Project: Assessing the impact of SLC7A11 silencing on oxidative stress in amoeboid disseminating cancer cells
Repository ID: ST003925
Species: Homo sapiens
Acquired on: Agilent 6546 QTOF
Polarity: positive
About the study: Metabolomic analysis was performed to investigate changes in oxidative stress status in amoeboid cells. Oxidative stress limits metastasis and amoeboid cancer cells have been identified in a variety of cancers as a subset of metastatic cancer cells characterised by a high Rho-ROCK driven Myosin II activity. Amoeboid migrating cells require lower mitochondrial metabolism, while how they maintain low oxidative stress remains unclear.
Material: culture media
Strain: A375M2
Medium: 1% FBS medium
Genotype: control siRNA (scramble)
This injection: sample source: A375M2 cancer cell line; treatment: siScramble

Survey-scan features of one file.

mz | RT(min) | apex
395.164 | 17.45 | 2.0e4
266.282 | 17.46 | 7.1e3
339.152 | 17.48 | 1.1e4
135.079 | 17.48 | 8.2e3
107.085 | 17.48 | 8.1e3
181.120 | 17.48 | 6.6e3
393.149 | 17.48 | 6.0e3
339.118 | 17.50 | 3.6e4
241.141 | 17.50 | 1.2e4
269.136 | 17.50 | 9.2e3
163.074 | 17.50 | 7.1e3
329.228 | 17.50 | 5.9e3
453.169 | 17.51 | 1.8e4
321.128 | 17.56 | 2.9e4
409.180 | 17.56 | 1.8e4
417.140 | 17.56 | 1.1e4
963.498 | 17.58 | 6.8e3
1069.800 | 17.58 | 6.5e3
493.242 | 17.60 | 6.7e3
351.175 | 17.60 | 5.7e3
540.403 | 17.61 | 7.8e3
194.116 | 17.61 | 7.2e3
919.471 | 17.63 | 2.6e4
471.230 | 17.63 | 9.9e3
343.148 | 17.63 | 7.9e3
335.217 | 17.63 | 7.7e3
305.281 | 17.65 | 1.3e4
307.074 | 17.65 | 7.0e3
449.145 | 17.66 | 5.9e3
771.514 | 17.68 | 3.3e4
273.086 | 17.68 | 1.3e4
647.388 | 17.68 | 1.1e4
318.313 | 17.68 | 1.1e4
787.507 | 17.68 | 8.7e3
399.145 | 17.70 | 3.8e4
411.196 | 17.70 | 3.0e4
235.131 | 17.70 | 1.7e4
913.546 | 17.70 | 1.1e4
427.169 | 17.70 | 6.7e3
281.293 | 17.71 | 7.4e3
314.282 | 17.73 | 5.6e3
555.386 | 17.75 | 1.6e4
371.144 | 17.75 | 5.7e3
307.222 | 17.76 | 7.3e3
623.312 | 17.78 | 1.1e4
451.190 | 17.78 | 1.0e4
249.107 | 17.78 | 8.9e3
264.897 | 17.78 | 8.2e3
423.195 | 17.80 | 9.1e3
412.199 | 17.80 | 9.0e3
539.206 | 17.81 | 1.6e4
310.232 | 17.81 | 1.6e4
342.370 | 17.81 | 9.2e3
555.177 | 17.81 | 5.8e3
315.154 | 17.83 | 1.3e4
645.293 | 17.83 | 9.3e3
682.350 | 17.85 | 5.7e3
407.164 | 17.88 | 1.4e4
1054.810 | 17.88 | 7.4e3
516.412 | 17.93 | 5.4e3
105.953 | 17.95 | 6.1e3
337.232 | 17.96 | 1.1e4
963.497 | 18.01 | 2.1e4
457.150 | 18.01 | 5.7e3
555.386 | 18.03 | 1.7e4
300.287 | 18.03 | 1.4e4
493.244 | 18.03 | 1.2e4
369.258 | 18.05 | 5.4e3
539.242 | 18.06 | 1.5e4
425.284 | 18.06 | 9.1e3
935.445 | 18.06 | 6.3e3
525.226 | 18.08 | 2.4e4
381.258 | 18.08 | 1.7e4
471.230 | 18.08 | 1.4e4
268.298 | 18.11 | 1.1e4
520.247 | 18.11 | 1.0e4
478.318 | 18.11 | 9.2e3
451.169 | 18.13 | 1.0e4
580.338 | 18.15 | 7.0e3
495.216 | 18.18 | 3.1e4
303.154 | 18.18 | 1.2e4
312.360 | 18.18 | 5.8e3
303.060 | 18.21 | 6.5e3
601.249 | 18.23 | 2.3e4
283.261 | 18.23 | 2.0e4
523.210 | 18.25 | 7.0e3
167.069 | 18.26 | 2.9e4
337.102 | 18.26 | 2.1e4
853.512 | 18.26 | 1.5e4
854.514 | 18.26 | 9.3e3
149.058 | 18.26 | 6.5e3
453.368 | 18.26 | 5.9e3
147.079 | 18.28 | 1.2e4
729.383 | 18.28 | 1.1e4
121.027 | 18.28 | 8.2e3
384.092 | 18.28 | 7.0e3
323.157 | 18.30 | 2.4e4
430.240 | 18.30 | 1.3e4
839.283 | 18.30 | 9.9e3
339.175 | 18.31 | 1.4e4
337.160 | 18.31 | 8.4e3
599.233 | 18.31 | 7.4e3
282.277 | 18.33 | 3.7e4
555.377 | 18.33 | 2.2e4
819.510 | 18.35 | 7.3e3
407.164 | 18.36 | 1.2e4
103.955 | 18.36 | 1.1e4
277.177 | 18.36 | 7.9e3
221.115 | 18.36 | 6.5e3
322.344 | 18.36 | 5.5e3
312.360 | 18.38 | 3.4e4
283.280 | 18.38 | 7.4e3
673.205 | 18.38 | 5.7e3
943.655 | 18.40 | 1.8e4
389.170 | 18.41 | 5.9e3
428.370 | 18.43 | 4.0e4
555.367 | 18.43 | 2.6e4
805.544 | 18.43 | 1.6e4
372.362 | 18.43 | 1.4e4
365.190 | 18.43 | 6.7e3
251.235 | 18.43 | 6.6e3
423.196 | 18.45 | 2.1e4
930.670 | 18.45 | 1.3e4
431.237 | 18.45 | 6.8e3
372.344 | 18.46 | 3.6e4
653.357 | 18.46 | 6.9e3
820.513 | 18.46 | 5.8e3
556.383 | 18.50 | 8.2e3
556.368 | 18.51 | 9.4e3
397.159 | 18.53 | 6.4e3
186.220 | 18.55 | 2.7e4
223.110 | 18.55 | 6.2e3
609.331 | 18.56 | 2.2e4
279.156 | 18.58 | 7.7e3
392.285 | 18.58 | 6.8e3
429.185 | 18.58 | 5.7e3
495.217 | 18.60 | 6.1e3
339.248 | 18.61 | 5.8e3
353.133 | 18.63 | 1.1e4
481.253 | 18.63 | 7.2e3
415.269 | 18.65 | 2.6e4
599.234 | 18.65 | 6.9e3
209.152 | 18.70 | 1.2e4
416.370 | 18.70 | 1.0e4
321.238 | 18.70 | 5.9e3
391.281 | 18.71 | 2.2e4
431.294 | 18.71 | 5.8e3
549.233 | 18.75 | 3.4e4
104.106 | 18.75 | 5.7e3
387.268 | 18.76 | 5.8e3
343.242 | 18.76 | 5.6e3
226.950 | 18.78 | 9.2e3
556.396 | 18.78 | 5.5e3
299.217 | 18.80 | 6.2e3
429.296 | 18.80 | 5.6e3
167.032 | 18.81 | 6.2e3
381.143 | 18.83 | 6.3e3
479.258 | 18.83 | 5.7e3
429.254 | 18.83 | 5.4e3
385.375 | 18.85 | 5.5e3
323.120 | 18.86 | 2.1e4
365.112 | 18.86 | 1.5e4
1055.801 | 18.86 | 7.0e3
397.138 | 18.86 | 6.5e3
301.139 | 18.88 | 1.5e4
581.253 | 18.88 | 6.3e3
413.190 | 18.90 | 1.9e4
563.371 | 18.91 | 5.9e3
885.516 | 18.93 | 3.1e4
147.079 | 18.93 | 1.9e4
761.389 | 18.93 | 9.7e3
481.401 | 18.93 | 7.1e3
547.246 | 18.93 | 6.3e3
369.381 | 18.95 | 8.0e3
901.507 | 18.95 | 5.4e3
347.180 | 18.96 | 1.2e4
351.027 | 18.96 | 5.5e3
498.302 | 18.98 | 6.8e3
251.123 | 19.00 | 7.3e3
333.312 | 19.00 | 6.3e3
457.151 | 19.01 | 7.3e3
1084.771 | 19.01 | 6.1e3
475.321 | 19.03 | 1.6e4
437.213 | 19.03 | 5.7e3
311.292 | 19.05 | 2.0e4
351.175 | 19.05 | 1.2e4
556.452 | 19.05 | 9.5e3
556.366 | 19.05 | 7.9e3
556.387 | 19.05 | 7.5e3
426.339 | 19.05 | 6.3e3
200.200 | 19.10 | 6.4e3
382.314 | 19.10 | 5.8e3
354.407 | 19.11 | 8.0e3
299.217 | 19.13 | 3.2e4
428.370 | 19.13 | 6.4e3
255.191 | 19.15 | 5.7e3
312.360 | 19.16 | 3.8e4
400.390 | 19.16 | 6.2e3
439.227 | 19.18 | 1.1e4
560.466 | 19.20 | 9.5e3
289.152 | 19.23 | 3.6e4
1051.855 | 19.23 | 1.1e4
539.440 | 19.23 | 5.7e3
326.388 | 19.25 | 1.0e4
465.241 | 19.25 | 6.0e3
641.310 | 19.26 | 1.6e4
497.218 | 19.26 | 8.1e3
353.191 | 19.26 | 5.8e3
451.227 | 19.28 | 1.5e4
444.401 | 19.30 | 7.5e3
345.165 | 19.32 | 1.7e4
431.311 | 19.32 | 1.2e4
213.126 | 19.33 | 1.6e4
241.120 | 19.33 | 1.5e4
273.146 | 19.33 | 1.2e4
102.127 | 19.33 | 5.5e3
351.133 | 19.35 | 2.4e4
865.535 | 19.35 | 1.3e4
305.172 | 19.35 | 8.5e3
157.100 | 19.35 | 5.6e3
243.134 | 19.37 | 2.3e4
143.084 | 19.40 | 8.4e3
199.110 | 19.42 | 1.3e4
219.173 | 19.42 | 6.0e3
128.061 | 19.42 | 5.8e3
389.393 | 19.43 | 1.3e4
227.105 | 19.43 | 7.6e3
449.259 | 19.43 | 6.4e3
245.151 | 19.43 | 5.5e3
564.333 | 19.45 | 8.0e3
445.310 | 19.45 | 7.9e3
419.200 | 19.45 | 5.8e3
584.482 | 19.47 | 9.5e3
189.126 | 19.50 | 1.2e4
495.296 | 19.50 | 6.0e3
810.589 | 19.50 | 6.0e3
389.381 | 19.50 | 5.5e3
249.183 | 19.52 | 1.6e4
567.273 | 19.53 | 2.3e4
493.238 | 19.53 | 1.4e4
270.241 | 19.53 | 6.4e3
866.644 | 19.53 | 6.1e3
352.243 | 19.55 | 2.3e4
534.446 | 19.55 | 5.9e3
465.242 | 19.58 | 2.6e4
235.131 | 19.62 | 2.1e4
179.105 | 19.62 | 1.1e4
471.288 | 19.62 | 6.6e3
367.146 | 19.62 | 5.6e3
161.095 | 19.63 | 3.5e4
294.204 | 19.63 | 3.3e4
340.391 | 19.63 | 2.6e4
203.105 | 19.63 | 2.2e4
277.177 | 19.63 | 2.0e4
315.134 | 19.63 | 1.9e4
435.196 | 19.63 | 1.1e4
575.330 | 19.63 | 1.1e4
415.206 | 19.63 | 8.9e3
322.235 | 19.63 | 8.0e3
175.110 | 19.63 | 5.4e3
813.561 | 19.65 | 1.2e4
845.516 | 19.65 | 5.7e3
607.239 | 19.67 | 1.9e4
801.489 | 19.70 | 7.7e3
460.411 | 19.70 | 7.6e3
321.238 | 19.70 | 5.7e3
408.306 | 19.72 | 9.6e3
381.143 | 19.72 | 6.5e3
757.465 | 19.77 | 1.0e4
452.516 | 19.77 | 7.6e3
1200.843 | 19.77 | 5.7e3
479.258 | 19.78 | 1.7e4
416.261 | 19.78 | 9.3e3
530.420 | 19.78 | 7.7e3
437.190 | 19.80 | 1.2e4
399.234 | 19.80 | 1.2e4
458.283 | 19.80 | 7.8e3
709.465 | 19.80 | 5.8e3
497.211 | 19.82 | 1.5e4
713.440 | 19.82 | 1.3e4
565.293 | 19.82 | 6.7e3
395.203 | 19.83 | 2.7e4
505.180 | 19.83 | 2.3e4
1019.601 | 19.83 | 1.7e4
526.272 | 19.83 | 1.2e4
225.110 | 19.83 | 1.1e4
467.225 | 19.83 | 9.7e3
512.281 | 19.83 | 9.3e3
365.133 | 19.85 | 2.4e4
669.413 | 19.87 | 1.6e4
519.410 | 19.87 | 1.1e4
480.401 | 19.87 | 8.4e3
565.229 | 19.88 | 9.7e3
664.456 | 19.88 | 6.8e3
475.227 | 19.92 | 2.6e4
625.388 | 19.92 | 2.0e4
529.424 | 19.93 | 1.4e4
445.253 | 19.93 | 1.3e4
511.189 | 19.93 | 9.8e3
